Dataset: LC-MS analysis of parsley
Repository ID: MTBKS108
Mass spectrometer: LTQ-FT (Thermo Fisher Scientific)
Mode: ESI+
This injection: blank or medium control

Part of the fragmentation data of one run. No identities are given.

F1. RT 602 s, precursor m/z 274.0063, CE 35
m/z 151.1855=10 177.0681=15 188.0887=9 188.9840=14 197.9944=10 214.8565=13 217.2281=10 228.0903=10 228.9538=13 231.2451=17 231.9280=23 232.9886=100 241.1725=11 256.0447=69

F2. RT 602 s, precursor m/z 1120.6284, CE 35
m/z 444.3608=19 778.1488=53 790.4136=65 890.2488=48 990.2417=100 1041.1193=21 1102.4928=44

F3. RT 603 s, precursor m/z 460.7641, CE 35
m/z 222.1797=18 225.9940=26 373.1805=35 400.0073=18 403.6640=28 414.1057=26 415.3162=19 417.0698=23 418.0603=26 419.1284=100 419.8275=38 442.6549=96 443.4993=24 448.4149=23

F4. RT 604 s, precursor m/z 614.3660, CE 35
m/z 381.4380=9 468.9559=10 541.1528=8 551.7455=13 553.7668=14 559.9347=34 568.1349=50 569.8528=42 570.6227=15 574.3696=22 586.9084=55 595.7880=100 604.9083=26 608.8864=32

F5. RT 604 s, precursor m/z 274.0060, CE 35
m/z 101.0137=21 112.8717=4 161.8238=6 174.9982=10 188.1282=27 189.1548=4 202.9524=7 227.9197=39 229.2629=10 232.9687=100 246.9712=11 255.2373=48 256.0008=85 262.2521=9

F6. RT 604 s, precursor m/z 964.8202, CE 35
m/z 802.2006=21 893.6017=22 900.4487=15 903.1761=19 928.8663=31 944.8911=28 957.0342=100

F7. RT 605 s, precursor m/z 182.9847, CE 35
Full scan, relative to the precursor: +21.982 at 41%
m/z 141.8426=100

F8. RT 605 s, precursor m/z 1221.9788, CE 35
m/z 667.1818=6 766.1417=14 778.1741=8 795.2723=4 866.1586=8 878.0590=31 879.2738=8 890.0603=8 978.2797=23 979.3665=3 990.2264=38 1069.8059=5 1090.0317=100 1091.2081=4

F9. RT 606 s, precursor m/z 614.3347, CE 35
m/z 226.2590=12 271.2717=22 534.6155=30 568.1225=8 578.1180=19 588.0819=24 589.7576=21 591.0750=31 593.3585=100 595.0778=11 596.0328=81 597.3023=49 599.8646=14 609.6269=20

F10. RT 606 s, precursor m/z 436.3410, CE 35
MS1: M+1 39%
m/z 149.0537=6 278.8155=3 391.0095=100 394.8543=4 412.8405=6 417.9254=5

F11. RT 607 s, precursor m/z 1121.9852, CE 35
m/z 646.0932=3 655.0715=3 666.1185=6 678.1598=10 745.9886=7 778.3018=38 858.1200=4 866.2780=4 878.0298=37 879.0452=5 890.1232=15 891.2217=5 990.1346=100 991.1696=18

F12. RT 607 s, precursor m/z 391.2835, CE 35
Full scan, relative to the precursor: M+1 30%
m/z 149.0405=100 150.0550=73 166.7988=30 259.8013=19 279.2849=19 280.1771=27 333.0429=10 346.3410=15 349.0841=23 350.8524=20 371.6944=14 374.0440=71 375.1776=16 382.7427=22

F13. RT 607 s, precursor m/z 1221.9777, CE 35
m/z 634.0870=3 655.0634=3 766.2002=11 778.1776=10 878.1661=28 879.1436=3 890.3279=7 970.3853=4 978.2393=29 990.0303=50 991.1290=7 1090.0918=100 1091.1576=11 1196.3503=5

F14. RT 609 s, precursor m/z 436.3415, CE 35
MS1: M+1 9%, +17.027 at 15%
m/z 149.1765=3 390.9608=100 391.9207=2 394.8732=9 395.6913=3 412.7975=4 417.9007=6 418.9724=3

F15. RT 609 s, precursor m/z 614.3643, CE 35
m/z 436.2063=18 510.3459=8 520.8271=22 568.1931=10 569.1051=51 570.7343=17 572.8129=17 577.6277=13 586.2657=32 592.1492=61 592.9457=48 595.9176=100 597.0814=24 600.5934=21

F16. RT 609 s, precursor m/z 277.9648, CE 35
m/z 174.8078=2 218.2707=2 221.0107=3 231.1375=5 234.1633=2 235.2451=100 236.2372=20 237.0239=29 242.1786=2 259.3161=10 259.9782=13 260.9174=3 268.9001=3

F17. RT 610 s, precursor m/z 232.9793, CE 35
m/z 177.0069=3 191.8071=100 209.8660=17 215.0476=5 217.9629=12

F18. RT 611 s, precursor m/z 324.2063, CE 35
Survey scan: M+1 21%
m/z 212.1735=3 268.1501=100

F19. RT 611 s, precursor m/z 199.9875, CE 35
m/z 158.8545=100 182.1266=3

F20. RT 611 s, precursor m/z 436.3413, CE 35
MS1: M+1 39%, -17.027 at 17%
m/z 149.0485=3 278.9801=3 389.8846=4 391.0334=100 391.6834=2 394.9902=2 404.7694=3 417.9438=7 418.9156=3

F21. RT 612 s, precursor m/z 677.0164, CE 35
m/z 366.4355=34 506.0824=60 541.2923=29 577.5255=100 595.6968=39 638.1227=68 640.7465=58 644.9051=31 651.4756=90 654.9418=51 658.4890=52 659.5342=18

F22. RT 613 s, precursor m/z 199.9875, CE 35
m/z 158.8367=100 182.0800=5

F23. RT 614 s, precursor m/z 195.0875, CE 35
m/z 89.0445=12 107.0754=3 110.0679=4 132.9550=12 137.9858=100 139.0666=2 151.0635=9 153.8605=4 163.0628=3 176.9301=30

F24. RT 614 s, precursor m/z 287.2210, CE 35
m/z 148.9917=27 160.9562=19 184.9108=22 199.1929=67 206.9247=27 222.8474=28 224.9420=53 241.0543=33 243.1176=22 245.2365=53 245.9504=50 269.3064=100 271.0802=24 278.2756=21

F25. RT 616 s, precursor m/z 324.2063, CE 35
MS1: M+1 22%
m/z 212.0557=3 268.1607=100

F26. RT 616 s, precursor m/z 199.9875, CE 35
m/z 158.9375=100 182.0123=6

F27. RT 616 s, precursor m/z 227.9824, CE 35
m/z 94.8898=2 186.9335=100 210.0439=5 211.2514=2 212.0430=2

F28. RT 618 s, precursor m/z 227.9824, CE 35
m/z 186.9131=100 209.9748=6

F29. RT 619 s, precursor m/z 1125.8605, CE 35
m/z 1107.5778=100

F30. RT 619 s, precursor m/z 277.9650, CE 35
m/z 141.1346=2 187.8685=2 201.0730=2 205.8976=2 231.0640=3 235.1367=100 236.2673=33 237.0677=28 260.2589=4

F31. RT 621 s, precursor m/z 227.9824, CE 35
m/z 186.9830=100 210.1780=3

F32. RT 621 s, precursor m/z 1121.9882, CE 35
m/z 322.1326=5 678.2588=12 778.0636=16 858.0916=4 870.1704=9 877.5178=9 878.1387=21 879.3269=16 890.2069=29 891.4536=9 970.9756=6 990.1538=100 991.2896=28 1103.5333=8

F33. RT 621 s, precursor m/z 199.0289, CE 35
m/z 68.9785=26 81.0822=17 83.0625=34 92.9292=18 95.1117=16 97.0359=26 100.0636=11 106.9641=18 111.1216=33 113.9160=15 121.0209=19 125.1021=9 128.0691=11 157.9458=100

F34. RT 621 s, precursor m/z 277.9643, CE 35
m/z 230.9789=2 235.1901=100 236.2808=15 237.0654=30 249.0627=3 249.9636=2 259.2295=9 260.0875=9 262.7477=2

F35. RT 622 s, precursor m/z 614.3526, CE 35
m/z 359.2888=26 385.0497=10 551.8544=7 553.6935=6 567.9843=47 569.8826=21 586.3085=14 595.9332=49 596.9531=53 601.2864=100

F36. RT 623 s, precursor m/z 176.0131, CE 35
m/z 104.1418=2 119.0160=3 129.8305=10 132.9193=5 134.9986=69 148.1105=7 153.0131=8 157.9324=100

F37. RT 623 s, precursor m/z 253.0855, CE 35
m/z 129.0692=9 150.8834=32 152.1708=9 174.8757=26 176.9253=19 185.2279=8 195.2208=9 197.0764=26 206.8562=9 212.0271=43 225.1149=41 229.9016=8 234.9138=100 238.0907=11

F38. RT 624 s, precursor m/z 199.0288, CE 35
m/z 69.0351=24 81.0580=24 82.9896=42 93.0013=20 94.9944=22 96.9811=38 100.0511=13 107.0413=24 110.9801=43 114.0589=13 120.9926=31 128.1244=10 158.0421=100 181.0950=11

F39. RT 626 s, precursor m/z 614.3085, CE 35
m/z 281.3530=24 540.9662=13 567.4102=48 570.0897=31 570.9572=15 571.8292=15 572.6354=22 578.8832=21 590.9163=11 595.1628=27 596.0005=76 596.7095=29 597.6970=100 598.6149=14

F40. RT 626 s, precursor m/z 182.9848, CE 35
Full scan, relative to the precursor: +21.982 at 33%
m/z 141.8992=100

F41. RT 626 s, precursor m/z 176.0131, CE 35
m/z 130.0004=9 132.9832=3 134.9306=62 136.8771=4 148.0981=9 152.8494=9 158.0293=100 159.0377=2 163.8589=5

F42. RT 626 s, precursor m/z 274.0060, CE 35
m/z 124.9365=6 163.0363=10 185.1292=14 189.0582=8 197.2478=11 203.1128=9 210.2190=11 228.2051=38 233.0618=100 250.8579=22 255.3074=38 256.2395=71 259.8810=7 265.1125=14

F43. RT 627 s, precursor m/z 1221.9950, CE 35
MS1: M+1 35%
m/z 576.1552=3 766.0994=6 778.2276=15 846.2008=10 878.0977=39 879.3740=4 890.1273=18 978.2013=27 979.0596=3 990.2249=44 991.3470=7 1070.0676=8 1090.1511=100 1091.1860=13

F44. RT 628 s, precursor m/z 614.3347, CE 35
m/z 347.2120=13 478.8401=29 527.5536=6 543.6673=9 568.0495=50 572.7110=23 577.7098=54 578.5915=22 595.6340=100 596.7840=13

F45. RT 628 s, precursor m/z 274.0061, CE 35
m/z 130.1494=5 151.9502=10 161.1827=11 170.9893=6 173.0381=5 217.1557=12 227.2389=12 228.2419=9 228.8767=10 231.0652=4 233.0191=100 246.1534=5 255.7267=91 264.1534=5

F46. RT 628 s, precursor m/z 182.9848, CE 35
m/z 141.8530=100 165.0996=2

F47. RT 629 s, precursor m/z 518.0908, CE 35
m/z 174.9618=14 194.8110=28 292.2230=33 308.9955=19 323.6934=21 341.2220=9 445.0919=25 458.8760=94 460.3818=28 471.7611=35 476.5749=100 482.0193=13 499.4659=61 501.0629=27

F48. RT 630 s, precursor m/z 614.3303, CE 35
m/z 234.0137=12 287.2376=15 357.3000=15 376.3345=25 404.4667=19 419.3143=18 505.0104=38 533.8294=43 567.7521=64 583.7723=12 586.5898=20 595.6619=60 596.8012=100

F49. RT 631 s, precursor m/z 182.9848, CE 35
m/z 141.8520=100 164.9982=3

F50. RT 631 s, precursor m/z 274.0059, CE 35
m/z 122.9908=20 189.1462=16 200.1537=19 216.0808=14 228.1419=29 229.2106=33 232.1647=41 232.9254=92 244.9048=22 245.9735=19 250.9771=31 255.2600=33 255.9830=100 258.1013=19

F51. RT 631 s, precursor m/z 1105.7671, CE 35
m/z 1059.7654=100 1087.7959=73

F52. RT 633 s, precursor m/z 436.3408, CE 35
m/z 149.0528=3 167.0572=4 260.7369=4 273.1537=2 279.3194=4 331.3532=3 331.9930=3 390.4596=27 391.2029=100 395.1192=7 418.7735=10

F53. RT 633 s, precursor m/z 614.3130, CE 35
m/z 191.0967=27 427.9740=23 463.4436=39 465.4706=16 559.7399=18 567.8093=100 568.8079=17 570.8462=81 584.8036=19 585.8442=10 591.4370=30 595.7606=51 597.0335=20

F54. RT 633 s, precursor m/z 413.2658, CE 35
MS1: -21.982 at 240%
m/z 159.1292=6 170.9866=7 188.9792=6 238.9630=4 286.8759=4 301.2609=100 350.7755=6 357.9619=4 366.7910=6 368.9620=5 371.8297=10 391.0642=9 394.8817=24 401.6783=4

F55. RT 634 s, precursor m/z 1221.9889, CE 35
m/z 746.1746=3 765.9167=5 767.2817=4 776.3323=3 778.1331=9 866.3776=4 877.9934=23 879.1007=4 890.0836=6 978.1272=15 990.0889=54 1007.9512=3 1090.0994=100 1091.1162=10

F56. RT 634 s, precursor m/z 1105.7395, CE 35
m/z 564.7228=100 848.6912=40 1088.4170=88

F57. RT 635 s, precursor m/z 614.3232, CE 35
m/z 174.9776=15 459.1020=30 509.7711=11 518.4841=31 551.4841=21 556.3984=10 567.8619=100 569.1771=20 572.7225=29 574.6425=14 577.8163=21 585.8058=17 596.0173=70 597.1872=50

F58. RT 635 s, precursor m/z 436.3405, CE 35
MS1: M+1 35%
m/z 279.0194=3 390.0438=9 391.0856=100 394.9978=2 408.8342=3 417.7963=4 418.6888=3

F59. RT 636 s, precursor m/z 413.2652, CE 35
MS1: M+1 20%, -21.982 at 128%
m/z 147.0717=3 153.0437=3 172.8630=5 189.0121=5 191.1386=4 261.2202=4 283.0273=3 301.1777=100 367.1079=3 371.6595=14 377.3796=3 385.3433=8 395.3439=46 397.9509=5

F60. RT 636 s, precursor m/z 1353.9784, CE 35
m/z 1292.3593=100 1309.3401=71
